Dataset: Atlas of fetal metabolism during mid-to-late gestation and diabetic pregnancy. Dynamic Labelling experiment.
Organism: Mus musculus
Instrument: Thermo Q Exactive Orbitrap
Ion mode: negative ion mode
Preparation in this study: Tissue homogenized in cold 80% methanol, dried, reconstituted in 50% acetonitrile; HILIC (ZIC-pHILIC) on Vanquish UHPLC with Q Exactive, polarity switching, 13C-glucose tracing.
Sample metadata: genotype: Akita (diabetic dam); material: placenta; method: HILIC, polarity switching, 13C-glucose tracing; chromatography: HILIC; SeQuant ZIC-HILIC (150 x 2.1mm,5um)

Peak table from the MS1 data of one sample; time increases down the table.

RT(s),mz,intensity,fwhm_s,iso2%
566,261.0717,3.6e4,18,-
566,304.8997,3.0e4,45,-
566,243.0609,3.0e4,14,-
566,194.0209,2.6e4,18,-
566,238.9278,1.8e4,48,-
566,370.8706,1.7e4,34,-
566,665.1648,1.5e4,18,-
566,280.8810,1.2e4,28,-
566,350.8684,1.2e4,17,-
569,102.0545,1.7e5,21,-
569,162.9590,1.3e5,38,-
569,567.1516,1.0e5,24,-
569,545.1698,9.3e4,24,-
569,763.1882,9.1e4,24,-
569,605.1908,9.0e4,31,-
569,113.0228,8.8e4,28,-
569,587.1802,7.6e4,24,-
569,589.1334,7.5e4,21,-
569,173.9559,5.1e4,35,-
569,785.1701,4.6e4,24,-
569,807.1520,3.9e4,21,-
569,709.1756,3.9e4,24,-
569,174.9531,3.7e4,28,-
569,221.0652,3.6e4,24,-
569,74.0251,3.2e4,24,-
569,288.0827,3.2e4,24,-
569,793.1576,3.0e4,21,-
569,728.2072,2.5e4,14,-
569,156.9426,2.3e4,28,-
569,829.1342,2.2e4,18,-
569,171.9588,2.0e4,51,-
569,220.9171,1.8e4,45,-
569,815.1394,1.8e4,18,-
569,649.1546,1.6e4,14,-
569,237.9308,1.5e4,21,-
569,258.9023,1.3e4,45,-
569,100.0389,1.3e4,48,-
569,267.9568,1.3e4,54,-
569,505.1642,1.3e4,18,-
569,281.0865,1.2e4,14,-
